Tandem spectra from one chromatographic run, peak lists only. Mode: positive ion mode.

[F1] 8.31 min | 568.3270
```text
269.1533, 100
133.0835, 84
365.2440, 53
269.1700, 51
105.0686, 42
105.0744, 37
469.1967, 37
509.2176, 35
323.2129, 34
225.1276, 33
246.1225, 33
325.1477, 33
395.2790, 32
393.2696, 32
266.1905, 30
337.2225, 30
437.2794, 30
117.0956, 28
```

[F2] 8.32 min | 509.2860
```text
377.2340, 100
449.2847, 60
319.1903, 59
391.2473, 44
395.2367, 25
351.2095, 25
337.2086, 24
451.2615, 23
378.2323, 21
253.1423, 21
451.3047, 20
395.2629, 19
275.2016, 19
263.1723, 16
491.3011, 16
261.1497, 15
491.2576, 15
409.2508, 15
```

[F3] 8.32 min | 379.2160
```text
361.2491, 100
361.2332, 80
207.1365, 52
339.1993, 47
322.2401, 40
97.0637, 39
113.0681, 38
317.2424, 38
175.1523, 35
109.0665, 34
201.1005, 32
245.1894, 32
297.1286, 32
305.2048, 31
137.0953, 30
291.2375, 30
321.2333, 30
105.0668, 30
```

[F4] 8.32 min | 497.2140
```text
210.0860, 100
110.0349, 35
210.0979, 29
211.0898, 19
309.1303, 15
311.1442, 8
123.0428, 8
368.3156, 6
241.1703, 6
295.1669, 5
397.1931, 5
457.2323, 4
209.0789, 4
293.1389, 4
457.2669, 4
123.0815, 4
323.1836, 4
123.0495, 4
```

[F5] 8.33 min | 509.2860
```text
377.2328, 100
449.2906, 46
449.2492, 34
257.1697, 32
203.1089, 28
319.1910, 27
351.2227, 24
319.1775, 19
450.2977, 18
123.0831, 18
391.2395, 17
395.2424, 17
261.1428, 17
311.1925, 17
421.3370, 17
469.1465, 16
181.0853, 16
337.1998, 16
```

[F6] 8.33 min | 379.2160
```text
361.2404, 100
321.1995, 39
339.1922, 25
147.0528, 22
291.2303, 21
291.1928, 21
163.1472, 20
207.1372, 19
267.1525, 19
263.1664, 16
243.2895, 15
294.1841, 15
123.0870, 14
249.1400, 13
285.1663, 13
177.0932, 13
150.0988, 13
137.0622, 12
```

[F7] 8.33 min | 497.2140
```text
210.0868, 100
110.0386, 25
309.1335, 16
311.1465, 15
110.0323, 14
211.0906, 12
123.0406, 9
123.0489, 8
365.1897, 7
137.0923, 6
209.0779, 5
393.2101, 5
311.1089, 5
139.1264, 5
461.2682, 4
211.0976, 4
121.1038, 4
479.3026, 4
```

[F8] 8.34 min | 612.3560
```text
133.0858, 100
133.0923, 78
105.0692, 73
269.1524, 68
612.3547, 55
89.0591, 34
225.1396, 34
177.1139, 29
105.0765, 21
595.3638, 19
191.1073, 19
595.3387, 19
596.3483, 18
491.2787, 18
165.0908, 17
226.1391, 15
433.3199, 15
117.0997, 14
```

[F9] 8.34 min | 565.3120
```text
491.3025, 100
445.3191, 91
505.3206, 90
319.1886, 75
338.2529, 75
377.2306, 71
181.0873, 62
361.2293, 59
295.1538, 56
353.2050, 53
279.1953, 51
123.0447, 49
233.1280, 49
393.2230, 49
277.1396, 42
237.1087, 41
224.2044, 40
411.2388, 38
```

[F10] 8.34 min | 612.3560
```text
133.0870, 100
269.1543, 65
105.0715, 53
89.0610, 42
313.1831, 39
131.0688, 36
265.1685, 35
209.1196, 32
221.1405, 28
177.1078, 25
595.3563, 23
225.1238, 19
596.3478, 16
177.1207, 12
552.2928, 12
225.1324, 11
159.1270, 11
491.2846, 11
```

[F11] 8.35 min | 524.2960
```text
133.0871, 100
105.0713, 92
89.0604, 65
121.0641, 61
165.0957, 45
209.1190, 35
209.1287, 35
121.0709, 32
177.1118, 30
223.1149, 28
119.0485, 21
89.0654, 21
465.3212, 20
279.1604, 20
251.1437, 19
105.0784, 18
393.2296, 18
221.1161, 16
```

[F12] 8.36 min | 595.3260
```text
251.1227, 100
463.3105, 59
577.3707, 54
105.0683, 50
389.2436, 42
181.0888, 41
239.1396, 38
577.2185, 38
225.1272, 37
477.3696, 34
195.1057, 32
557.3141, 31
346.1579, 31
415.3261, 31
123.0481, 30
312.2095, 29
521.3173, 29
309.1722, 28
```

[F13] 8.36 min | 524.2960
```text
121.0655, 100
133.0876, 71
105.0701, 32
225.1328, 30
89.0603, 30
165.0914, 21
271.1613, 19
269.1592, 15
147.0838, 14
209.1217, 12
357.1644, 12
353.1890, 11
465.3132, 11
177.1113, 11
372.1881, 10
403.2487, 10
105.0777, 10
403.2297, 9
```

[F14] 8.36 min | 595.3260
```text
407.2455, 100
123.0404, 98
179.1063, 96
484.2034, 88
123.0827, 87
269.1494, 86
115.0802, 75
535.3154, 74
577.3931, 72
121.0641, 71
319.1880, 69
369.2361, 69
537.3087, 64
105.0720, 64
579.2048, 63
97.0654, 59
293.1680, 58
119.0918, 57
```

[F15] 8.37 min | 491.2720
```text
431.2802, 100
291.1607, 95
403.2711, 84
433.2510, 78
323.1849, 77
261.1433, 77
351.1815, 66
320.1950, 65
473.2819, 64
263.1667, 64
429.3093, 58
351.1668, 57
355.2192, 56
319.1452, 55
259.1325, 52
319.1764, 51
431.2481, 46
319.1609, 44
```

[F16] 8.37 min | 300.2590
```text
104.0710, 100
105.0688, 19
283.0448, 10
222.1494, 10
58.0718, 9
169.1154, 9
58.0640, 9
115.0578, 9
215.1075, 8
237.1671, 8
201.0930, 8
151.1053, 7
218.0843, 7
207.1364, 7
199.1322, 6
243.1874, 6
181.1066, 6
135.1176, 6
```

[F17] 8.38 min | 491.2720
```text
351.1891, 100
431.2692, 88
206.1158, 71
433.2523, 64
431.2881, 62
319.1643, 53
291.1622, 51
137.0968, 43
319.1937, 43
445.3080, 43
319.1481, 42
323.2009, 37
474.3281, 37
261.1536, 36
429.3009, 34
432.2952, 34
252.1300, 33
351.1760, 31
```

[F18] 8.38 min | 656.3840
```text
133.0875, 100
269.1522, 87
105.0708, 73
177.1159, 46
89.0592, 26
89.0658, 22
313.1815, 18
640.3759, 17
225.1250, 13
295.1682, 12
131.0709, 12
211.1401, 12
270.1643, 11
639.3702, 11
221.1431, 9
265.1681, 9
175.0945, 9
175.1207, 9
```

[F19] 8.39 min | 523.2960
```text
463.3045, 100
464.2750, 53
195.1063, 40
123.0402, 38
105.0717, 37
335.1957, 37
179.1131, 37
351.2148, 34
153.0973, 33
505.3167, 32
295.1617, 30
410.2585, 30
422.2294, 30
407.2440, 29
391.2448, 29
277.1828, 28
193.0868, 28
255.1140, 28
```

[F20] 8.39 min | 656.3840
```text
133.0846, 100
269.1559, 77
105.0723, 65
177.1155, 43
89.0613, 32
313.1774, 22
221.1391, 22
639.3792, 19
133.0968, 17
270.1521, 13
131.0796, 12
251.1466, 10
225.1237, 10
299.1845, 9
165.0915, 8
279.1587, 8
131.0715, 8
209.1144, 7
```

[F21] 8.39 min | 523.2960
```text
523.2886, 100
351.1759, 25
463.3099, 23
181.0864, 21
207.1049, 20
393.2265, 19
139.0821, 19
237.1091, 17
269.1572, 17
235.1298, 16
407.2345, 16
223.1009, 16
436.2972, 16
447.2836, 15
463.2902, 15
391.2529, 15
255.1152, 14
423.2812, 14
```

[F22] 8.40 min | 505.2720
```text
505.2769, 100
417.2958, 18
445.2491, 18
347.1989, 17
447.2613, 17
487.2980, 14
431.2830, 11
443.3254, 9
223.1626, 8
123.0405, 8
193.0899, 8
250.1609, 8
447.2812, 8
425.2896, 7
417.3069, 7
379.1891, 7
335.1796, 7
247.1312, 7
```

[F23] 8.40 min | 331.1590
```text
193.0868, 100
123.0831, 89
203.1053, 73
313.1768, 28
275.1656, 13
257.1286, 13
124.0849, 12
139.1110, 11
119.0837, 11
176.0363, 8
149.0306, 8
249.2341, 8
161.1297, 7
293.0607, 7
95.0895, 7
204.1046, 7
294.1511, 7
149.0963, 7
```

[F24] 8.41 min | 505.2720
```text
505.2750, 100
417.2924, 10
447.2571, 10
307.0737, 8
249.1128, 8
445.2500, 7
235.1321, 7
291.2188, 7
333.1678, 6
291.1206, 6
443.3153, 6
275.1735, 6
446.1870, 6
446.2503, 6
335.2120, 6
487.3030, 6
465.2550, 5
295.1642, 5
```

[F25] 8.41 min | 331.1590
```text
123.0801, 100
203.1063, 83
193.0806, 79
193.0915, 68
313.1779, 56
194.0910, 28
295.1437, 17
121.1000, 15
123.0920, 15
314.1814, 13
263.0717, 13
149.1342, 12
234.1909, 11
181.1195, 10
91.0535, 9
209.1396, 9
215.0853, 9
314.1959, 9
```

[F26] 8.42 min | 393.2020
```text
261.1460, 100
235.1321, 99
279.1582, 69
203.1051, 55
183.0654, 52
334.2181, 50
375.2565, 50
335.2270, 42
221.1132, 36
375.2411, 34
261.1592, 34
331.2536, 30
333.2083, 28
109.1040, 28
138.0700, 24
165.0542, 23
195.0948, 23
319.1940, 23
```

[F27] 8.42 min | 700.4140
```text
269.1556, 100
133.0900, 79
133.0827, 75
105.0709, 70
177.1109, 61
89.0585, 57
683.4047, 40
313.1789, 26
131.0706, 20
265.1642, 20
175.0950, 16
684.4088, 15
225.1274, 13
219.1196, 12
131.0835, 12
89.0654, 12
314.1832, 11
251.1416, 11
```

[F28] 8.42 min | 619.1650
```text
207.0663, 100
149.0237, 91
355.0839, 24
189.0552, 20
561.1378, 14
208.0703, 13
561.1545, 12
247.0975, 12
150.0264, 8
562.1453, 7
413.1279, 7
339.0864, 6
561.2764, 4
395.1109, 4
604.0105, 4
356.0963, 3
297.0355, 3
583.2809, 3
```

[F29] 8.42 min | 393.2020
```text
261.1489, 100
183.0614, 99
375.2505, 83
203.1056, 76
335.2216, 61
319.1866, 53
123.0488, 49
279.1633, 41
333.2065, 39
262.1559, 35
123.0759, 33
95.0454, 31
275.1621, 30
203.1195, 29
179.1114, 28
353.1754, 28
335.2039, 27
221.1154, 26
```

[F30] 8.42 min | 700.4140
```text
133.0852, 100
269.1513, 63
105.0699, 62
177.1122, 61
89.0605, 54
683.3990, 51
313.1797, 33
700.4124, 31
225.1286, 23
221.1392, 21
684.4059, 18
265.1728, 16
175.1034, 16
269.1737, 15
175.0938, 15
105.0774, 13
211.1315, 11
251.1449, 11
```

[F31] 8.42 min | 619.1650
```text
207.0672, 100
149.0246, 69
247.0970, 19
355.0817, 17
561.1358, 12
189.0506, 7
339.0918, 6
413.1270, 5
395.1089, 5
453.1537, 5
208.0715, 5
413.1124, 5
189.0602, 5
255.1733, 3
219.1492, 3
562.1430, 3
356.0887, 3
396.1081, 3
```

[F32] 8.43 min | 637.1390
```text
207.0653, 100
265.1092, 72
149.0257, 28
413.1288, 27
577.3436, 19
619.1756, 18
355.0752, 14
355.0870, 14
471.1715, 13
149.0152, 12
247.1779, 11
189.0592, 11
150.0326, 10
425.1227, 10
266.1109, 9
465.2054, 9
619.4105, 8
414.1200, 8
```

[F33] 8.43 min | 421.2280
```text
363.2501, 100
403.2820, 33
361.2267, 27
235.1354, 25
317.2202, 25
363.2018, 21
362.2464, 21
333.2775, 20
403.2284, 19
123.1215, 19
321.2056, 18
147.0813, 18
385.2309, 16
123.0413, 16
361.2428, 16
307.2263, 16
404.2531, 15
109.0980, 15
```

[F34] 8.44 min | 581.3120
```text
189.1547, 100
181.0861, 92
409.2341, 71
507.3008, 70
358.2828, 57
269.1520, 57
521.3153, 54
81.0743, 52
409.2495, 51
353.1870, 44
125.0965, 43
393.2364, 43
277.2516, 43
351.2243, 42
379.2066, 42
393.2633, 42
493.0465, 40
322.7343, 38
```

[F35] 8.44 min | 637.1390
```text
265.1067, 100
207.0619, 83
207.0722, 75
207.0815, 55
619.1930, 54
149.0266, 39
208.0693, 34
355.0883, 33
413.1224, 24
379.2237, 23
413.1366, 18
462.2029, 16
467.3664, 16
123.0778, 15
237.1669, 14
189.0649, 13
207.1044, 12
333.1863, 12
```

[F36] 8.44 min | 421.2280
```text
421.2259, 100
363.2447, 56
361.2388, 30
333.2370, 22
404.2643, 21
354.1481, 20
193.0948, 19
159.1204, 19
362.2367, 19
403.2300, 18
179.1073, 18
403.2716, 18
209.1245, 17
276.9842, 17
333.2788, 17
221.1165, 17
264.1345, 14
378.2895, 14
```

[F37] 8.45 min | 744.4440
```text
744.4514, 100
133.0868, 78
727.4216, 60
269.1566, 49
105.0712, 35
177.1130, 29
313.1775, 21
89.0605, 21
728.4305, 19
221.1402, 17
225.1303, 16
309.1920, 13
131.0696, 12
175.0971, 11
270.1642, 9
295.1631, 7
178.1166, 6
255.1565, 6
```

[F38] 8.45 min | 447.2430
```text
359.2592, 100
389.2345, 42
429.2584, 36
235.1374, 35
387.2156, 30
412.2649, 29
385.2703, 28
359.2802, 23
277.1856, 22
347.2211, 20
146.0349, 20
275.1662, 19
193.0864, 18
201.0567, 17
360.2652, 17
221.1134, 17
430.2621, 17
292.2043, 16
```

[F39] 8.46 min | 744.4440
```text
744.4540, 100
133.0861, 99
727.4297, 65
269.1532, 55
728.4328, 49
105.0704, 44
89.0588, 35
177.1126, 33
313.1839, 30
175.0999, 26
131.0700, 18
221.1380, 17
255.1590, 12
270.1577, 10
178.1173, 9
353.2203, 9
165.0886, 8
265.1674, 8
```

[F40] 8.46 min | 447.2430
```text
385.2635, 100
383.7386, 83
359.2571, 80
245.1242, 77
389.2319, 73
387.2263, 66
407.2139, 63
429.2599, 62
360.2648, 50
301.1781, 48
123.0805, 47
429.2801, 46
401.2642, 45
191.1040, 44
233.1180, 44
375.2075, 43
133.1092, 42
309.1626, 40
```

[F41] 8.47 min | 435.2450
```text
375.2606, 100
263.1644, 57
377.2825, 45
417.2649, 39
377.2366, 37
107.0941, 32
417.2925, 30
347.2530, 28
367.8742, 25
321.2052, 25
377.2221, 24
391.2907, 24
149.1333, 21
277.1783, 19
323.1827, 19
399.2620, 19
406.3043, 18
319.1925, 17
```

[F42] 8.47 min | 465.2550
```text
193.0886, 100
293.1464, 97
415.7456, 93
405.2381, 88
293.1796, 84
405.2643, 74
123.0393, 74
295.1534, 73
251.1291, 68
124.0478, 64
391.2859, 60
275.1533, 58
403.3270, 58
447.2868, 56
181.0874, 56
405.2183, 49
448.2794, 48
351.2186, 48
```

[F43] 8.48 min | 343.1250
```text
173.0597, 100
303.1633, 40
105.0324, 39
173.0689, 27
105.0389, 25
135.0813, 18
174.0639, 15
145.0653, 13
303.1516, 13
177.1007, 10
135.0896, 10
177.0928, 7
178.1173, 6
303.1806, 6
176.9571, 6
194.1124, 5
205.1135, 5
98.1018, 5
```

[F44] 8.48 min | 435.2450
```text
375.2512, 100
417.2679, 100
361.2402, 98
377.2361, 81
391.2391, 66
263.1654, 47
347.2614, 47
417.3170, 46
417.2480, 46
363.2414, 45
317.2081, 43
146.0567, 42
417.2325, 40
221.1172, 39
205.2072, 38
417.2928, 36
205.1191, 35
175.0777, 32
```

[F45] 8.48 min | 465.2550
```text
465.2506, 100
405.2644, 51
321.2058, 29
235.1299, 26
424.2340, 25
447.3045, 21
179.0695, 20
179.1060, 20
293.1793, 17
223.0999, 17
351.2260, 16
391.2419, 16
406.2793, 15
378.2419, 15
312.2194, 13
403.2892, 13
425.2280, 13
233.1165, 13
```

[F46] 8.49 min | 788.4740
```text
788.4791, 100
133.0868, 39
771.4549, 36
772.4589, 23
177.1131, 20
105.0709, 19
269.1530, 19
89.0600, 11
221.1375, 11
313.1783, 8
175.0999, 6
265.1681, 5
131.0892, 5
772.4825, 5
313.1921, 5
87.0445, 4
131.0703, 4
270.1574, 4
```

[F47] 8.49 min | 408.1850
```text
349.2374, 100
349.2002, 58
347.3004, 42
391.2827, 39
223.1325, 32
193.0828, 29
214.1329, 29
183.0653, 27
109.1013, 26
111.0812, 26
279.1929, 24
121.0975, 23
321.2079, 23
340.2424, 23
135.0841, 22
161.1306, 22
137.0976, 22
367.2168, 20
```

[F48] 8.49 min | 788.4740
```text
788.4787, 100
133.0858, 32
771.4493, 30
177.1143, 26
269.1560, 23
772.4592, 19
105.0700, 13
771.4733, 12
89.0605, 11
221.1386, 8
313.1771, 6
87.0475, 6
175.0952, 6
353.2237, 4
295.1676, 4
265.1670, 4
131.0768, 4
219.1255, 3
```

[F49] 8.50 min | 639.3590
```text
133.0867, 100
639.3658, 65
121.0690, 59
105.0711, 53
599.2675, 53
311.1272, 44
269.1581, 41
121.0612, 33
89.0573, 27
131.0892, 25
193.1272, 23
177.1108, 17
241.1555, 16
270.1590, 16
177.1248, 14
333.1887, 14
89.0637, 14
225.1272, 13
```

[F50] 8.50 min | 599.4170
```text
311.1271, 100
117.0880, 17
312.1348, 17
117.0958, 13
175.1329, 12
199.1524, 6
372.2045, 5
115.0741, 4
142.9415, 3
350.2019, 2
59.0481, 2
255.1232, 2
```

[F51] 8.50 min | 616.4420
```text
117.0926, 100
175.1319, 31
175.1386, 19
233.1750, 16
59.0481, 10
327.1025, 9
291.2193, 9
59.0351, 8
115.0709, 7
609.3218, 7
410.1880, 7
327.0887, 7
458.2562, 6
149.0203, 5
498.2516, 5
572.2734, 5
350.1624, 4
311.1274, 4
```

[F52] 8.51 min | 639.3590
```text
599.2657, 100
133.0882, 76
311.1299, 50
269.1566, 48
121.0675, 46
177.1107, 22
105.0672, 20
121.0591, 18
105.0739, 18
297.1839, 16
89.0566, 15
403.2931, 11
175.1026, 10
225.1224, 10
270.1551, 9
587.3433, 9
89.0621, 9
106.0743, 9
```

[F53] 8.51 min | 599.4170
```text
311.1273, 100
117.0915, 29
175.1318, 16
312.1249, 8
142.9418, 5
433.2866, 4
123.0818, 3
233.1726, 3
59.0458, 3
599.4163, 3
312.1389, 3
115.0797, 2
329.1837, 2
559.2958, 2
```

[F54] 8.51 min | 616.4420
```text
117.0918, 100
175.1322, 43
233.1732, 21
291.2177, 16
115.0759, 15
59.0487, 15
349.2599, 8
557.3177, 8
559.2642, 6
118.0981, 5
327.1046, 5
249.1199, 5
581.3445, 5
529.3134, 5
234.1777, 4
329.1046, 4
413.2400, 4
557.2241, 4
```

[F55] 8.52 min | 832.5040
```text
832.5053, 100
815.4806, 27
133.0872, 16
816.4866, 14
177.1138, 10
105.0705, 6
269.1515, 5
175.0993, 5
313.1857, 4
89.0610, 2
131.0682, 2
309.1895, 2
219.1237, 2
221.1366, 2
105.0779, 2
225.1347, 2
221.1485, 2
255.1603, 2
```

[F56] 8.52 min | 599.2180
```text
311.1274, 100
117.0919, 18
312.1293, 5
175.1348, 3
59.0491, 2
153.0955, 2
115.0764, 2
```

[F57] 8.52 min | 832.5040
```text
832.5060, 100
815.4807, 24
133.0862, 15
816.4858, 9
177.1137, 7
269.1500, 5
105.0700, 5
89.0586, 4
269.1628, 4
313.1794, 4
131.0709, 3
175.0967, 3
225.1258, 3
221.1374, 3
265.1638, 2
490.3001, 2
816.5234, 2
441.2673, 1
```

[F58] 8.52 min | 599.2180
```text
311.1266, 100
117.0921, 17
312.1311, 5
175.1310, 5
59.0474, 3
175.1472, 3
391.1668, 2
```

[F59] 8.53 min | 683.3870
```text
133.0876, 100
121.0670, 63
105.0703, 43
89.0581, 31
269.1505, 27
147.0801, 23
683.3787, 21
177.1101, 20
165.0903, 19
89.0649, 15
251.1404, 14
269.1635, 14
225.1371, 12
223.1102, 11
87.0452, 9
193.1247, 8
249.1794, 8
270.1557, 8
```

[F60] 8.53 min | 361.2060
```text
339.1671, 100
227.1035, 63
189.0453, 63
221.1791, 62
262.1344, 57
152.0630, 47
163.1094, 41
321.1346, 41
161.1408, 37
277.0966, 36
121.0707, 34
121.0645, 34
105.0669, 33
121.1019, 30
343.2990, 29
123.1191, 28
233.0793, 27
183.0795, 25
```

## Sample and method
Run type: blank
Project: CoverCrop RootExudates LCMS/MS DDA
Keywords: cover crops
Accession: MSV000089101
